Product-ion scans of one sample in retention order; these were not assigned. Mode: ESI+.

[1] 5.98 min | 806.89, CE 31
748.48 100
609.77 56
506.49 43
504.32 41
664.65 30
775.81 30
663.95 23
665.58 18
776.78 16
649.32 12
507.50 10
505.47 9
605.55 9
666.33 9
645.71 8
634.65 7
608.75 7
788.85 7
644.41 6
602.49 6
682.76 5
661.25 5

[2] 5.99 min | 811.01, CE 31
417.41 100
416.49 12
612.46 6
611.60 5

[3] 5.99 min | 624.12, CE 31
426.38 100
427.30 22
370.21 19
425.52 11
314.31 6
371.16 5
587.19 3
613.75 3
475.16 3
504.48 3
416.33 2

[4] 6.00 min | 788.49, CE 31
741.01 100
742.01 33
768.38 29
504.50 22
506.57 18
524.40 13
591.72 10
768.99 10
393.04 10
590.37 10
769.70 8
665.05 8
739.10 7
605.43 6
725.60 4
674.72 4
711.86 3
526.45 3
726.89 3
701.97 3
730.24 3
770.56 3

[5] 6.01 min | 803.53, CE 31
775.02 100
646.79 79
758.81 72
756.35 65
773.95 63
770.59 51
605.24 50
757.76 50
648.05 48
786.27 48
638.91 46
650.79 45
760.21 45
641.85 41
761.58 40
700.55 38
731.79 37
754.64 36
778.86 36
661.42 35
784.17 35
649.25 31

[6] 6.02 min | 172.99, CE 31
141.04 100

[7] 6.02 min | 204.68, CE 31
160.96 100
187.09 61
179.04 27
186.07 20
160.08 16
170.07 15
173.06 9
171.93 8
84.05 5
168.99 4
177.02 4
175.95 3
188.04 3
162.12 2

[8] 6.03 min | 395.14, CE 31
153.02 100
264.86 31
152.26 6
263.91 5
364.75 2

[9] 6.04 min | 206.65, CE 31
173.93 100
188.22 36
179.11 27
189.13 26
176.97 19
163.05 16
161.08 15
151.15 13
162.02 12
191.16 11
191.99 10
175.07 10
178.08 8
170.33 8
171.19 8
165.02 5
164.11 5
187.39 5
149.17 4
145.34 4
147.19 3
135.22 3

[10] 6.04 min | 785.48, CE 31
767.52 100
766.83 31
708.47 16
731.28 5
670.36 4
612.40 4
602.49 4
671.37 4
762.45 4
736.97 3
654.05 3
239.12 3
645.17 3
615.52 3
755.44 3
745.88 3
587.64 3
629.51 3
716.85 2
760.44 2
685.73 2
751.57 2

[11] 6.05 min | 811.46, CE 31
793.44 100
751.37 67
752.59 34
750.58 9
780.83 7
627.52 7
751.97 6
734.66 6
288.70 5
605.63 5
360.96 4
504.49 4
733.91 4
778.34 4
628.53 3
779.88 3
777.52 3
506.72 3
772.50 3
417.56 2
624.98 2

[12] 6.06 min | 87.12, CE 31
55.07 100
69.06 58
57.20 10

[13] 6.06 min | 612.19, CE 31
594.26 100
593.38 50
578.93 9
356.09 7
562.42 7
592.62 7
595.31 7
354.94 5
580.18 4
469.59 4
357.14 4
561.04 4
468.68 3
565.81 3
588.19 3
599.63 3
575.74 3
566.83 3
582.23 2
470.47 2
564.96 2

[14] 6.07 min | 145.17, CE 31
85.09 100
127.04 42
100.98 7
86.11 6
103.18 5

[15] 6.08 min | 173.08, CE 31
140.97 100

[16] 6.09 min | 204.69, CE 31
160.97 100
187.10 75
186.07 73
179.00 24
170.10 21
172.04 13
168.85 13
172.99 10
159.98 7
158.96 6
176.35 5
84.25 5
158.14 4
149.05 4
177.14 4
60.16 3
129.10 3
126.05 3
163.02 3
161.99 3
145.09 3
154.19 3

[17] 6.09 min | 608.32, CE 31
590.21 100
591.21 59
589.42 23
575.35 9
558.42 8
559.49 5
551.27 4
557.38 4
563.33 3
598.58 3
561.16 3
574.57 3
543.53 2
593.24 2
576.96 2
571.35 2
584.06 2
437.97 2
535.73 2

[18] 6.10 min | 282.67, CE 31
265.12 100
251.03 52
237.03 27
264.25 20
249.96 20
153.16 20
265.97 17
239.09 17
266.96 16
247.16 13
253.12 12
236.04 10
223.06 9
181.08 9
225.13 8
197.24 8
254.13 8
238.20 7
255.09 7
222.16 6
227.32 6
198.29 6

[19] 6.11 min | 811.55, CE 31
793.48 100
734.40 6
794.73 4
752.55 3
625.42 2

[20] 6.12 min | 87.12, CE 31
55.09 100
69.06 78
57.17 10

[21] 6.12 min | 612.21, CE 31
593.13 100
594.31 59
469.56 36
470.54 32
596.13 29
595.35 29
468.61 22
577.48 16
355.02 16
356.10 13
598.25 10
580.39 10
599.48 9
579.13 9
581.33 8
566.09 7
433.67 7
262.29 6
562.42 6
561.55 6
602.98 5
604.29 5

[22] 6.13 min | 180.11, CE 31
163.10 100
133.10 62
134.11 54
162.17 34
116.16 28
135.10 15
151.15 14
138.25 14
132.02 11
161.15 8
146.92 8
148.10 7
152.16 5
145.13 5
149.17 4
123.17 4
137.16 4
164.20 4
108.14 2
121.16 2
109.18 2
153.07 2

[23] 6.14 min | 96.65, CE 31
55.20 100
68.97 97
79.22 22
67.09 8

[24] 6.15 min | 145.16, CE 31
85.10 100
127.04 44
86.08 6
103.18 5
101.05 3

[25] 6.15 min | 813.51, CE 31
793.54 100
794.57 52
734.50 5
752.23 2
735.45 2
584.48 2

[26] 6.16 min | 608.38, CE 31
590.36 100
591.27 76
589.66 42
575.45 9
559.45 7
438.48 7
558.42 7
323.39 6
267.13 4
465.25 4
551.19 4
576.46 3
557.43 3
586.11 3
465.95 2
547.37 2
461.62 2
437.37 2
574.81 2

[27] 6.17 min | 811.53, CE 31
793.46 100
734.46 5
689.66 3
779.38 2
289.13 2

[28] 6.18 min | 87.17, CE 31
55.14 100
69.11 71
57.15 11

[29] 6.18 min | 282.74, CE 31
265.09 100
153.04 78
251.07 44
264.23 33
250.04 24
236.97 21
238.94 17
266.11 15
247.11 15
253.21 14
223.11 11
233.08 9
268.69 8
227.22 7
171.07 7
181.25 7
266.98 7
254.22 6
236.12 6
225.08 6
282.70 6
255.09 6

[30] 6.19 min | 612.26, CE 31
594.21 100
593.23 38
595.26 7
562.34 7
355.25 5
356.08 5
580.46 4
579.45 4
599.52 3
565.33 3
590.68 3
578.78 3
610.66 3
313.26 2
582.92 2
600.27 2
581.37 2
597.16 2

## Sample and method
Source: Rattus norvegicus
MS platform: Thermo Q Exactive Orbitrap
Material: brain tissue
Method: positive mode, reversed phase C18-PFP
Run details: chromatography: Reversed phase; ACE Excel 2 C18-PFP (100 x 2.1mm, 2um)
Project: Cocaine administration and withdrawal
